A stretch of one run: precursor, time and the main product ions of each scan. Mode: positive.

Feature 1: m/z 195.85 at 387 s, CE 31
163.94 999
181.70 13

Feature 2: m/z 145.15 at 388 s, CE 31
85.11 466
86.20 31
99.04 242
103.10 23
127.03 999
128.05 15

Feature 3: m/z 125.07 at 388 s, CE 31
93.04 110
97.15 10
107.04 999
111.02 11
125.08 104

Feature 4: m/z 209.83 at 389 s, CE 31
139.20 117
162.42 17
163.06 124
164.01 76
165.08 14
166.10 30
167.16 99
176.45 17
177.31 97
177.95 999
179.10 14
179.95 27
181.20 38
182.01 29
191.06 58
192.09 69
193.00 15
195.74 19

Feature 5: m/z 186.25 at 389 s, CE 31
110.09 861
111.14 75
123.19 184
126.12 96
139.19 139
140.09 157
141.11 96
143.15 107
151.16 124
152.96 59
154.04 296
155.03 97
157.09 206
158.17 125
167.08 720
168.23 672
169.08 999
170.11 430

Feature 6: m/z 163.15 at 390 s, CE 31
89.08 105
101.13 30
103.18 17
105.07 24
107.10 374
116.09 24
117.10 76
117.99 222
119.03 41
130.01 48
131.04 178
132.00 999
133.96 599
135.06 39
144.10 23
145.03 140
146.09 15
150.02 52

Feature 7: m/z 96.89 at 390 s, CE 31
55.17 73
69.16 275
79.07 999

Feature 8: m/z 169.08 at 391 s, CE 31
107.17 72
109.20 42
122.26 24
123.10 137
124.10 18
125.12 25
126.18 20
127.08 14
133.21 13
136.17 24
137.01 206
140.24 61
141.12 318
142.20 13
149.01 23
151.02 999
152.04 46
155.03 11

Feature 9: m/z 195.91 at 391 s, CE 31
163.94 999
181.83 12

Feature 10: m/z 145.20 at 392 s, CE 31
85.11 440
86.11 28
98.43 19
99.09 228
102.04 11
103.18 23
127.06 999
128.14 16

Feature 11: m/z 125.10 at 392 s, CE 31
93.15 116
97.25 15
107.05 999
108.11 15
124.96 104

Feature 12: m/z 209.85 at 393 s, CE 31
124.17 12
139.07 78
140.13 12
163.04 128
164.09 74
166.08 16
167.13 88
168.05 11
177.27 88
177.95 999
179.08 15
179.95 22
181.05 23
182.03 40
191.13 50
192.10 49
193.17 15
195.56 23

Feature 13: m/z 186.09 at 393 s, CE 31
110.05 799
111.10 116
123.18 200
126.15 113
139.15 191
140.12 129
141.10 76
143.09 108
149.17 69
151.15 149
153.01 113
153.96 190
157.01 300
158.10 92
167.04 934
168.24 662
169.08 999
170.04 539

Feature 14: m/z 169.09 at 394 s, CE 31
107.12 65
109.14 51
122.17 24
123.14 152
124.15 12
125.13 19
126.07 26
127.15 20
133.18 13
136.08 13
136.98 196
139.05 17
140.14 37
141.13 343
149.00 32
150.24 109
151.10 999
152.13 53

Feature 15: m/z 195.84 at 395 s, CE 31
164.03 999
178.10 12
181.62 14

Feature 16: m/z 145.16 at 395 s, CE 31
84.26 13
85.14 418
86.17 29
97.99 13
99.08 262
102.01 12
103.18 24
127.03 999
128.08 20

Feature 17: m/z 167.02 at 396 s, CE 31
104.95 32
107.09 69
109.16 38
120.09 234
121.11 425
122.17 33
123.09 97
124.12 56
125.15 74
133.08 32
134.09 85
135.05 999
137.12 38
138.10 145
139.14 183
148.12 135
149.09 437
150.16 71

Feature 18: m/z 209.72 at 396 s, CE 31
139.11 99
149.12 13
153.07 13
163.03 195
163.98 72
165.21 13
166.05 13
167.15 107
168.16 13
177.03 61
177.95 999
179.09 21
179.90 21
181.17 27
182.17 33
191.11 59
192.09 57
195.36 20

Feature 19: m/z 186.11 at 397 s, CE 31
110.11 779
123.23 220
125.20 79
126.09 93
138.19 108
139.13 170
140.11 94
141.04 81
143.07 149
151.12 205
152.98 86
153.97 147
157.16 215
158.18 104
167.08 999
168.25 657
169.07 776
170.06 561

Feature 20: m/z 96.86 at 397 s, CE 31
55.17 74
69.12 105
79.04 999
88.14 20
97.21 59

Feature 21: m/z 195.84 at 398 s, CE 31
163.97 999
177.04 16
178.06 19
181.76 14

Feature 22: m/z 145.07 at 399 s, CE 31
85.12 415
86.19 28
98.20 20
99.10 250
102.03 12
103.17 26
127.10 999

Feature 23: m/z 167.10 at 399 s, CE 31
105.03 40
107.10 89
120.15 259
121.11 477
123.10 122
124.20 43
125.15 69
130.14 38
134.10 76
134.97 999
136.09 44
137.04 41
138.15 191
139.09 226
148.04 102
149.06 546
150.13 89
152.84 65

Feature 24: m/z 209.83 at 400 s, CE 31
139.11 80
153.11 12
163.00 136
163.99 68
166.38 17
167.18 83
168.13 13
177.90 999
179.26 16
179.93 26
181.25 18
182.03 26
191.03 36
192.08 46
193.05 12
195.30 10
195.92 16

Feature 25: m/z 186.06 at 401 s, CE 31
110.06 894
111.15 90
120.07 95
123.27 215
126.13 108
139.06 182
140.20 175
143.08 141
149.10 99
151.13 120
153.17 140
154.03 118
157.18 250
158.12 74
167.08 999
168.26 631
169.09 925
169.99 585

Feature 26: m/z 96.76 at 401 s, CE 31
55.04 11
68.18 13
69.14 61
79.01 999

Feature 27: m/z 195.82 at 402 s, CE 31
148.94 12
151.06 11
154.20 12
163.96 999
177.05 24
178.07 27
181.83 13

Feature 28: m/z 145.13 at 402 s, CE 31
85.13 458
86.10 32
98.32 21
99.10 235
102.08 11
103.13 25
127.04 999
128.05 11

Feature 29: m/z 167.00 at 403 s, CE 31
105.05 69
107.17 93
109.24 58
120.08 380
121.17 805
123.14 174
124.03 87
125.18 116
132.08 60
133.98 145
135.05 894
136.09 61
138.17 271
139.17 279
148.09 169
149.03 999
150.11 87
153.04 53

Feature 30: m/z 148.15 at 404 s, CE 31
88.15 67
101.13 110
102.09 476
103.16 10
105.09 13
119.12 15
121.00 505
129.08 479
130.06 999
131.13 72
138.92 11

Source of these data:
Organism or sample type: Rattus norvegicus
Mass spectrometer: Thermo Q Exactive Orbitrap
Material: brain tissue
Method: positive mode, reversed phase C18-PFP
Sample: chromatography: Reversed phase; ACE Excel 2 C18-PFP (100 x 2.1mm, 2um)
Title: Cocaine administration and withdrawal
